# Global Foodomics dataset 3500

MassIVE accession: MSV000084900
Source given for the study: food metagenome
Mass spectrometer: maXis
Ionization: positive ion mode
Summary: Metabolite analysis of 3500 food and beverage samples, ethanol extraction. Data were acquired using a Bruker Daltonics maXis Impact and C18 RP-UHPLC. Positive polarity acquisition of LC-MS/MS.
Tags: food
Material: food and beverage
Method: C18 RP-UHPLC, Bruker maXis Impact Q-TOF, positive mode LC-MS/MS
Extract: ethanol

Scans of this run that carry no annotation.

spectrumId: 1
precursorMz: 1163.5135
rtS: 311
Peak m/z   Intensity
84.0796    6.1
121.1014   4.7
201.1608   4.7
233.1123   5.7
271.2428   6.0
294.1192   5.3
309.1002   5.0
419.0791   6.0
421.0970   26.6
422.0990   5.5
525.4711   4.5
622.0237   7.2
765.4121   11.0
766.4255   5.0
767.4147   20.9
768.4432   4.9
1017.4500  7.8
1119.5229  11.2
1120.5314  5.5
1163.5154  100.0

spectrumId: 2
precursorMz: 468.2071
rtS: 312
Peak m/z   Intensity
82.0651    3.6
84.0798    39.2
97.0617    4.3
142.0844   6.2
144.0999   21.4
191.0662   4.2
201.0070   4.1
207.0950   3.6
209.0779   7.9
211.0893   4.2
223.0903   4.5
237.1095   4.3
251.1239   7.8
279.0384   3.7
279.1546   3.9
288.1427   4.1
295.1150   3.7
306.1544   5.4
432.1826   5.3
450.1965   35.1
451.2069   4.4
468.2067   100.0

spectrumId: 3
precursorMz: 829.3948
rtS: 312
Peak m/z   Intensity
120.0797   7.0
137.0728   6.0
197.0771   6.1
209.0754   5.1
222.1579   4.6
250.1546   100.0
251.1562   20.0
282.1097   10.9
293.1263   8.3
297.1346   4.3
309.1237   4.1
310.1880   9.5
312.2049   9.2
338.1859   16.1
339.1909   4.2
356.1998   10.7
357.2030   6.0
369.2278   5.4
474.2047   6.5
723.3427   4.9
724.3514   6.4
829.3924   63.5

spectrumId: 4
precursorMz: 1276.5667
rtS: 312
Peak m/z   Intensity
129.0535   6.4
250.0665   4.4
252.0872   15.2
268.0793   17.4
269.0837   3.7
271.2421   7.4
335.1096   4.8
398.1480   3.3
414.1388   10.3
430.1340   3.5
472.1443   4.0
498.1293   4.7
516.1362   61.8
517.1359   14.6
518.1417   5.3
534.1457   100.0
535.1470   22.2
536.1491   5.5
702.3850   3.6
848.4432   5.0
849.4547   4.9
1276.5616  9.7

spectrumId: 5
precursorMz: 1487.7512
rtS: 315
Peak m/z   Intensity
111.0417   31.7
177.0526   72.3
187.1484   46.1
201.1618   21.5
203.1784   32.6
225.0745   32.2
239.0918   27.1
243.0843   33.2
253.1921   32.0
271.2047   21.0
281.1897   49.0
299.1992   100.0
315.1949   25.1
323.1117   43.1
363.2312   30.9
391.2250   22.6
409.2361   53.5
427.2460   75.6
445.2590   81.6
463.2680   35.3
607.3101   29.2
625.3209   21.2

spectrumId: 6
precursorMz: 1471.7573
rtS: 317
Peak m/z   Intensity
119.0841   16.7
145.0997   15.2
159.1147   12.8
161.1313   21.5
187.1481   18.1
189.1637   30.6
231.0493   16.5
243.0871   17.0
249.0593   12.7
255.2104   18.7
281.1911   14.5
283.2020   26.6
299.2004   16.3
301.2136   28.1
393.2384   20.5
411.2515   35.5
412.2600   13.5
429.2632   100.0
430.2668   29.8
447.2733   78.7
448.2758   25.0
575.3247   22.1

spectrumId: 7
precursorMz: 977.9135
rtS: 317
Peak m/z   Intensity
84.0800    16.9
107.0838   12.3
127.0372   10.9
129.0528   26.7
144.1001   24.4
161.1330   12.9
261.0316   13.1
306.1555   15.3
321.0472   20.7
332.1375   15.4
407.1181   22.9
429.2635   17.8
449.0945   18.5
451.1063   47.5
466.1943   19.3
467.0721   16.6
468.2076   100.0
469.2138   19.5
630.3165   17.3
630.8172   11.5
757.4525   11.4
775.9095   11.1

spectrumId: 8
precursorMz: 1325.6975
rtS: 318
Peak m/z   Intensity
111.0424   15.9
177.0538   15.6
187.1473   30.7
203.1772   29.3
225.0757   23.7
243.0872   24.2
253.1951   25.6
271.2419   20.7
281.1887   21.0
297.1852   37.8
299.2001   64.5
305.1006   34.4
315.1936   16.0
323.1115   36.6
409.2366   34.1
427.2492   52.1
445.2583   100.0
446.2640   26.6
463.2686   69.6
464.2718   24.5
591.3156   30.9
609.3267   18.5

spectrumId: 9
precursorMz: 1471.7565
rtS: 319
Peak m/z   Intensity
107.0854   11.6
109.0985   10.4
119.0853   13.5
135.1155   12.2
147.1161   14.0
149.1301   17.1
161.1317   13.5
189.1631   22.7
199.1444   13.0
249.0627   15.0
255.2102   14.8
271.2400   14.5
281.1883   13.5
299.1992   14.4
301.2094   17.7
393.2436   19.1
411.2546   39.8
412.2573   14.6
429.2614   100.0
430.2679   19.8
447.2738   51.6
448.2903   11.1

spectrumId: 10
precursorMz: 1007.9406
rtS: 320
Peak m/z   Intensity
85.0273    16.6
129.0540   17.0
145.0488   17.0
189.1610   15.8
261.0293   29.6
271.2405   25.0
279.0380   25.6
321.0498   27.0
389.0404   36.1
407.0521   31.1
467.0706   43.0
622.3194   76.2
622.8203   44.7
623.3187   21.9
647.2744   17.2
720.3575   18.4
759.3489   27.2
759.8572   17.4
793.3782   100.0
793.8785   91.8
794.3827   48.8
794.8863   15.4

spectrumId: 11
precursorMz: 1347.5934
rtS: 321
Peak m/z   Intensity
137.0583   3.6
145.0269   3.7
177.0538   51.8
178.0561   6.4
231.0603   3.5
247.0565   2.0
249.0624   2.4
271.2409   2.9
287.0921   2.4
305.1016   79.7
306.1045   14.0
307.1117   2.8
323.1120   100.0
324.1157   15.8
325.1193   3.6
339.1082   2.1
469.1713   5.5

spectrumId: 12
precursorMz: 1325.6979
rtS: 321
Peak m/z   Intensity
187.1468   35.8
201.1620   18.1
203.1773   23.0
205.1213   18.7
225.0755   18.1
243.0852   23.0
253.1931   18.2
271.2411   20.4
281.1892   19.4
297.1851   27.9
299.2004   57.9
305.1026   17.2
323.1110   24.6
409.2356   32.5
427.2478   52.4
428.2517   19.9
445.2572   100.0
446.2631   23.2
463.2692   73.8
464.2720   19.6
591.3177   25.4
609.3290   18.0

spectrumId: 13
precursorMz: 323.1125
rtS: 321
Peak m/z   Intensity
85.0275    9.2
95.0868    5.8
109.0612   4.9
111.0421   4.9
117.0325   15.7
118.0373   5.5
123.0825   15.9
145.0271   67.7
177.0545   100.0
178.0570   15.0
193.0829   6.4
233.1480   5.5
235.1288   8.6
265.1073   5.1

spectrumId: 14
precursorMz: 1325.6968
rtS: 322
Peak m/z   Intensity
145.0998   19.4
147.1152   16.6
159.1149   21.0
177.0541   26.4
187.1481   34.9
203.1788   21.5
241.1061   17.9
243.0848   29.0
253.1947   20.3
271.2402   22.2
281.1903   27.6
297.1854   33.1
299.2000   56.2
323.1136   17.5
409.2349   30.7
427.2489   66.0
445.2588   100.0
446.2610   24.1
463.2672   72.1
464.2722   18.9
591.3180   35.8
609.3298   20.7

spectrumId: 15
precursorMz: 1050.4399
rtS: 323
Peak m/z   Intensity
85.0268    12.3
119.0850   12.6
121.1007   14.3
129.0552   19.6
145.0474   13.6
147.0640   13.6
159.1158   12.2
189.1628   18.7
261.0286   29.9
271.2401   18.7
279.0387   36.0
283.2060   15.0
321.0493   38.5
335.0659   23.5
363.0610   14.6
389.0390   60.1
407.0510   36.1
451.1058   26.6
467.0716   100.0
468.0735   12.3
622.3159   12.2
836.3774   11.7

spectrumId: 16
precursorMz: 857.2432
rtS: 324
Peak m/z   Intensity
85.0282    8.7
97.0274    6.6
105.0171   49.5
127.0376   59.4
145.0478   59.8
146.0516   7.6
189.0342   10.3
213.0388   18.9
231.0490   72.9
232.0520   7.9
249.0594   100.0
250.0624   15.5
273.0597   13.3
357.0796   7.5
363.0890   6.8
393.1023   20.1
394.1085   7.7
411.1127   19.1
443.0847   9.2
461.0963   10.3
479.1039   14.9
480.1040   7.2

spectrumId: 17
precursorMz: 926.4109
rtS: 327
Peak m/z   Intensity
85.0269    12.9
107.0844   13.8
121.0993   15.5
129.0533   17.9
135.1156   15.1
145.0481   14.0
161.1328   14.4
261.0269   47.9
271.2399   23.1
279.0386   54.7
321.0489   51.6
335.0643   25.0
363.0884   12.8
389.0384   58.1
407.0489   34.2
467.0705   100.0
579.2456   19.8
639.8244   12.9
678.3090   14.0
712.3495   58.9
712.8555   48.1
713.3565   21.0

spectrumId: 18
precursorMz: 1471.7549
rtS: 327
Peak m/z   Intensity
121.1005   14.6
129.0535   13.0
147.1167   13.6
159.1157   13.0
161.1313   18.5
173.1298   16.5
187.1473   14.7
189.1622   20.8
243.0860   23.1
253.1949   13.0
271.2392   15.0
281.1887   13.7
283.2042   28.0
299.1994   15.1
301.2134   21.0
393.2412   23.7
411.2525   28.5
429.2643   100.0
430.2646   35.0
447.2732   61.3
448.2787   17.9
575.3209   19.1

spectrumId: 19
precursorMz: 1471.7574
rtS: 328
Peak m/z   Intensity
119.0842   13.5
159.1157   23.5
161.1313   16.0
187.1467   12.0
189.1618   15.8
231.0495   14.7
243.0851   15.3
249.0586   13.0
253.1939   11.7
255.2089   13.6
271.2422   12.4
281.1885   11.6
283.2054   22.4
299.1999   13.1
301.2142   22.8
393.2419   23.2
411.2521   30.7
429.2635   100.0
430.2672   26.9
447.2741   74.5
448.2776   15.1
575.3227   19.6

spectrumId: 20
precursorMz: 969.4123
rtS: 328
Peak m/z   Intensity
85.0286    8.9
121.1010   10.9
129.0528   11.3
149.1300   7.9
159.1145   7.2
161.1307   7.5
189.1629   8.6
261.0282   30.8
271.2412   12.5
279.0377   37.0
321.0488   45.1
335.0646   17.6
363.0584   8.1
389.0394   53.0
390.0423   10.6
407.0494   33.3
451.1056   18.2
467.0710   100.0
468.0739   23.8
469.0733   7.0
579.2429   12.7
895.1940   9.3

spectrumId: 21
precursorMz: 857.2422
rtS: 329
Peak m/z   Intensity
85.0274    9.3
105.0171   61.2
109.0272   17.7
127.0375   54.9
145.0484   64.2
146.0503   6.6
189.0396   10.2
213.0385   21.3
231.0485   99.5
232.0504   9.9
249.0591   100.0
250.0616   16.3
253.0725   6.9
271.0795   7.1
273.0599   29.4
339.0722   7.0
357.0808   16.9
375.0916   8.3
393.1014   22.0
411.1113   18.9
461.0916   21.8
479.1050   25.3

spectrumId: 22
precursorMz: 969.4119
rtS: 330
Peak m/z   Intensity
85.0271    14.0
109.1013   11.6
129.0537   21.9
135.1150   13.7
147.1138   13.1
189.1619   15.3
201.1617   11.7
215.1778   12.6
261.0272   46.4
271.2407   20.3
279.0390   47.0
283.2042   14.0
321.0494   73.8
335.0627   28.2
363.0586   18.9
389.0392   55.2
407.0508   32.4
447.2746   11.6
451.1087   31.0
467.0703   100.0
468.0737   26.8
895.1913   12.4

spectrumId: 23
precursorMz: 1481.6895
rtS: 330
Peak m/z   Intensity
93.0696    2.1
111.0434   3.0
121.1001   5.8
127.0370   2.1
149.0948   21.9
231.1366   4.6
239.0901   2.9
249.0608   2.4
259.1303   4.1
271.2380   2.6
277.1433   100.0
278.1457   18.1
295.1532   50.2
296.1565   10.4
405.1915   4.2
441.2079   2.3
445.2577   2.2
457.2072   22.3
458.2100   4.5
603.2662   11.0
604.2715   2.8

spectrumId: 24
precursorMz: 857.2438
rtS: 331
Peak m/z   Intensity
85.0270    12.9
87.0070    12.9
97.0279    18.9
105.0165   59.4
109.0256   13.9
127.0376   84.6
145.0497   71.2
159.0300   9.4
169.0493   9.2
189.0371   20.9
213.0392   31.2
231.0487   87.4
232.0514   22.2
249.0590   100.0
250.0628   12.1
273.0604   27.4
357.0772   20.4
393.0988   14.2
411.1103   19.3
461.0903   14.1
479.1017   16.1
817.2260   11.1

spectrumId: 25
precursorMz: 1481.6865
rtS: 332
Peak m/z   Intensity
93.0682    2.7
111.0428   3.0
121.1000   3.9
129.0553   4.5
147.0640   3.7
149.0943   27.1
150.0978   4.9
231.1360   3.3
249.0601   3.2
259.1340   2.6
271.2378   2.7
277.1420   100.0
278.1461   17.8
279.1549   3.8
295.1533   50.1
296.1567   10.5
405.1894   6.0
441.2087   4.7
457.2072   25.6
458.2087   7.3
603.2640   10.7
604.2697   4.7

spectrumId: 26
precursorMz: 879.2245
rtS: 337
Peak m/z   Intensity
119.0849   2.3
123.0411   3.5
135.1145   2.1
137.0553   4.0
165.0519   2.2
193.0774   2.5
203.1770   2.1
251.1266   3.5
333.1705   2.0
389.1075   2.9
407.1148   15.8
408.1173   4.5
409.1355   2.2
451.1057   100.0
452.1065   12.1
453.1031   4.6
459.2169   2.7

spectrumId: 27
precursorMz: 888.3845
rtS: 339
Peak m/z   Intensity
119.0852   14.1
129.0526   18.1
149.1299   13.2
159.1141   14.2
161.1314   17.1
189.1638   15.6
261.0276   34.5
271.2406   12.9
279.0392   48.6
321.0491   48.6
335.0630   23.0
357.1763   12.6
389.0395   100.0
407.0479   30.1
417.2006   13.7
423.0757   12.9
429.2622   13.0
451.1066   18.0
459.2053   14.6
467.0707   87.9
468.0742   13.7
489.2471   16.4

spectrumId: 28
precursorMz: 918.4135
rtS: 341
Peak m/z   Intensity
85.0280    19.4
107.0849   19.4
119.0853   18.1
123.1151   16.5
129.0532   18.6
145.0458   18.6
215.1787   19.5
261.0279   41.4
271.2421   18.8
279.0352   38.5
321.0501   70.9
335.0651   33.2
363.0891   15.9
389.0383   80.8
407.0518   59.9
467.0715   100.0
468.0780   21.9
489.2525   22.4
563.2571   29.3
670.8243   17.7
704.3581   40.8
704.8552   41.6

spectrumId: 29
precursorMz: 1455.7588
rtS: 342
Peak m/z   Intensity
119.0828   8.4
121.0993   7.2
133.1004   7.5
135.0773   8.0
145.1007   8.7
149.1311   13.4
201.1604   7.5
255.2125   9.2
271.2420   9.8
283.2041   16.6
285.2196   14.1
301.2170   9.9
395.2585   28.7
396.2578   8.8
413.2695   31.1
414.2686   8.6
429.2631   25.0
431.2794   100.0
432.2846   16.9
575.3165   9.5
577.3345   13.5
701.5079   8.0

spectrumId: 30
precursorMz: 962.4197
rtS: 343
Peak m/z   Intensity
85.0271    8.2
119.0845   7.5
129.0545   11.6
135.0795   9.5
147.1156   10.9
173.1319   12.8
261.0276   30.6
271.2410   13.3
279.0381   39.4
321.0479   48.5
335.0625   16.4
363.0590   8.9
389.0377   50.8
390.0435   9.8
407.0483   35.0
407.1135   7.6
413.2693   8.6
431.2786   16.0
451.1026   15.7
467.0714   100.0
468.0739   13.1
563.2556   9.3
